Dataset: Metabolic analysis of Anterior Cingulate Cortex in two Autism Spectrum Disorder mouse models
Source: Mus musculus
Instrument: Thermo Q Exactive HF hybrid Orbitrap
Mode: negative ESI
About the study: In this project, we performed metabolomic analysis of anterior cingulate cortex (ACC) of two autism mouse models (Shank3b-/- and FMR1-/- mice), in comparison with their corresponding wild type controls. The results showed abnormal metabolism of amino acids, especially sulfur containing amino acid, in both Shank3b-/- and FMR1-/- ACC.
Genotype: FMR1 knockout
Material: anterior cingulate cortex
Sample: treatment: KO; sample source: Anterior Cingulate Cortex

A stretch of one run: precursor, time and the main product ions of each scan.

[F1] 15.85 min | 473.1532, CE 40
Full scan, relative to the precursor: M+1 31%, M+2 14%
strong (>30%): 473.1537
medium (5-30%): 80.9669 129.9012 228.9305 270.9214 284.9404 302.2917 334.8347 423.1145 425.0934 436.8651 455.1381 457.5381

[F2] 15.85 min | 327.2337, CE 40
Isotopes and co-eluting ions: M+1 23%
strong (>30%): 130.0587 178.1521 283.2444 327.2313

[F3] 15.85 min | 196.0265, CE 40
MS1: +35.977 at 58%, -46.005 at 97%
strong (>30%): 132.0137 133.0093 176.0204
medium (5-30%): 104.9015 112.0903 164.0232 177.0167 182.1352 191.7854

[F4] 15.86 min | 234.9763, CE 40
strong (>30%): 59.0140
medium (5-30%): 207.9526

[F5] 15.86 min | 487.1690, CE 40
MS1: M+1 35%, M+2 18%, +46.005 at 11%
strong (>30%): 487.1679
medium (5-30%): 123.0885 127.0148 228.9308 242.9454 284.9362 302.2831 325.2505 423.1148 455.1420

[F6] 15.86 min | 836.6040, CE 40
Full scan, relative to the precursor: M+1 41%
strong (>30%): 78.9592 255.2335 283.2639 447.2900 701.5001
medium (5-30%): 61.0900 63.9539 125.9860 301.9980 320.2897

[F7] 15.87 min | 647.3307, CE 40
strong (>30%): 78.9590 172.9492 255.2343 302.2800 350.9805 391.2253 536.1188 647.3299

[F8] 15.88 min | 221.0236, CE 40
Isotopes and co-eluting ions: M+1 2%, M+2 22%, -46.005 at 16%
strong (>30%): 221.0238
medium (5-30%): 89.0026
weak (<5%): 77.9235 87.0066 107.0122 176.1107 177.0177 200.0755 202.9634

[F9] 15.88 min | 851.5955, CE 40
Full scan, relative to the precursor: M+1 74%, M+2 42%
strong (>30%): 302.2940 607.3740 851.5905
medium (5-30%): 135.9107 363.1483 384.4550 437.1658 445.8831

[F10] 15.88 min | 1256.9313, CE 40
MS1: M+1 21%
strong (>30%): 118.9929 184.9846 302.3093 350.9687
medium (5-30%): 87.8967 640.3156

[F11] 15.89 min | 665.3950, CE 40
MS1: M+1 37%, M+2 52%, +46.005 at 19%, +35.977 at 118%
strong (>30%): 95.9478 124.9080 168.8006 283.1258 293.8776 332.3635 514.7181 515.8571 634.1423

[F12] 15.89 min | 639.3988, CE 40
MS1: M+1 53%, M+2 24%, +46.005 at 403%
strong (>30%): 363.1494 395.1754 639.3985
medium (5-30%): 302.2924 379.1448
weak (<5%): 224.9712 395.2347

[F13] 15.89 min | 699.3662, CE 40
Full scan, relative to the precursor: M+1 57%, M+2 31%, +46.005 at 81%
strong (>30%): 699.3663
medium (5-30%): 75.0687 281.2477 302.2730 302.3127 395.1733 423.1171 455.1387 639.3976

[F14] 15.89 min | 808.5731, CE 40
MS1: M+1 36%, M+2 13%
strong (>30%): 78.9591 255.2337 302.2871
medium (5-30%): 93.8703 96.0066 419.2566 673.4772

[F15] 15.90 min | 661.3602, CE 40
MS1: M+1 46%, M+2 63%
strong (>30%): 58.9051 302.2921 304.1517 406.6931

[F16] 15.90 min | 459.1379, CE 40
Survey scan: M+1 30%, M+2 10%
strong (>30%): 459.1392
medium (5-30%): 51.9136 80.0162 129.9094 164.9810 214.9146 230.8998 249.9380 302.2896 364.7684 403.1626 423.1137

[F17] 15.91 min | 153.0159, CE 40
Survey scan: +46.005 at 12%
strong (>30%): 133.0097
medium (5-30%): 134.0087 153.0162

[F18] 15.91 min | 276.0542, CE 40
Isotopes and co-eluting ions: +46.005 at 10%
strong (>30%): 130.0182 131.0146 144.0334 145.0294 232.0478 276.0541
medium (5-30%): 77.1101

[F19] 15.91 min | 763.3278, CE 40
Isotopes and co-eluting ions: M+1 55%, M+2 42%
strong (>30%): 274.8817 501.0938
medium (5-30%): 65.0184 200.0651 217.2536 357.9076 462.5081 519.1032

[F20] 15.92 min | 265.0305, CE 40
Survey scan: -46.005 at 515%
strong (>30%): 133.0094 265.0302
medium (5-30%): 96.9602 131.0139 152.1442 221.0257

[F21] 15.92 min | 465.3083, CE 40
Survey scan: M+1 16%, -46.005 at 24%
strong (>30%): 59.0141
medium (5-30%): 55.9338 72.8717 74.0037 80.1340 104.4748 148.4598 168.3306 171.3250 369.6470

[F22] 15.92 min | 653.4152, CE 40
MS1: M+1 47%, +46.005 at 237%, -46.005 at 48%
strong (>30%): 302.2978 409.1933 653.4076
medium (5-30%): 75.0602 98.0105 141.1107 170.7953 239.2811

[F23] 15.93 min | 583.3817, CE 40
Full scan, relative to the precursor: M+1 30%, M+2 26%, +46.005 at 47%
strong (>30%): 103.8959 161.9265 302.2681 302.3100
medium (5-30%): 129.0131 493.3954

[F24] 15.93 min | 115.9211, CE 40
strong (>30%): 99.9261 115.9210

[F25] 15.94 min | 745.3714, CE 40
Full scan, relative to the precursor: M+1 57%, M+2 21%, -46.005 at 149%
strong (>30%): 302.2775 501.0927 685.3484
medium (5-30%): 78.9591 107.0338 197.9507 281.2490 491.3540 577.1835

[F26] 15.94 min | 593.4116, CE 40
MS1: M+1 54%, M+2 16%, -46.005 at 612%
strong (>30%): 59.5919 63.0533 75.6891 118.3812 123.7780 159.5309 178.4487 199.3456 302.3044 425.0037

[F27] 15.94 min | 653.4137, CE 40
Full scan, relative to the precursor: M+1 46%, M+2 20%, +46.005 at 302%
strong (>30%): 302.2665 302.3095 409.1909 653.4140
medium (5-30%): 109.8600 133.0751 298.2468 475.0711

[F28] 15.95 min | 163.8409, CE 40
strong (>30%): 163.8407
medium (5-30%): 119.9251 144.0334 149.0091

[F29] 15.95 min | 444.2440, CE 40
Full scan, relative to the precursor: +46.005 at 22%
strong (>30%): 302.2770 444.2422
medium (5-30%): 101.1390 208.0353 267.7841

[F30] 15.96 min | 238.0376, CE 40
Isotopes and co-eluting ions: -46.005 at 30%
strong (>30%): 59.0140
medium (5-30%): 60.0173 129.9008 218.7542

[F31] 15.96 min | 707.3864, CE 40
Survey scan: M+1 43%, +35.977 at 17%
strong (>30%): 101.1406 381.1612 625.3814
medium (5-30%): 78.9593 111.0546 125.1464 242.7333 257.9064 322.9460

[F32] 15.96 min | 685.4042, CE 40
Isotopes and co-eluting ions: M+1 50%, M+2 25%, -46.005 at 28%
strong (>30%): 363.1499 381.1602 625.3829
medium (5-30%): 210.9573 365.1288 441.1286
weak (<5%): 423.1154

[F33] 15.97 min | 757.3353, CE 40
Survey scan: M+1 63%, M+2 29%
strong (>30%): 115.9211 130.9451 302.2846
medium (5-30%): 197.9800 212.0616 236.8572 350.9095 474.3404 668.7189

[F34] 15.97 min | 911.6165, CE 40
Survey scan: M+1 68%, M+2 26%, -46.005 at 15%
strong (>30%): 218.0259 286.0090 302.2826 536.6824 766.3182 851.5945

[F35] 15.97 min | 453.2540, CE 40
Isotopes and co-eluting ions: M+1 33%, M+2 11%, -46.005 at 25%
strong (>30%): 59.0143 129.9047 172.9489 302.3036
medium (5-30%): 73.0727 130.0553 314.2058

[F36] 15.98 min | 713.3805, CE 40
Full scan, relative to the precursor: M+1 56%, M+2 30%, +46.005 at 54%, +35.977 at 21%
strong (>30%): 413.0589 713.3765
medium (5-30%): 59.7335 76.6735 135.2189 150.7709

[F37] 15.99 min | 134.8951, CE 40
strong (>30%): 134.8951
medium (5-30%): 99.9261
weak (<5%): 93.0347 120.9775

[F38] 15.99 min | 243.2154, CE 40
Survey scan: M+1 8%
strong (>30%): 142.9254 243.2159
medium (5-30%): 141.9290 227.1834

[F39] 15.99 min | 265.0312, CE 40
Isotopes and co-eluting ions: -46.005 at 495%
strong (>30%): 133.0097 265.0311
medium (5-30%): 57.9550 62.9468 96.9603 131.0137 144.9557 221.0240

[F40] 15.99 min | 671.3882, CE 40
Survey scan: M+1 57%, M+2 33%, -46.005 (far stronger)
strong (>30%): 301.2059 302.2991 381.1585 625.3806
medium (5-30%): 58.0770 78.8843 100.9951
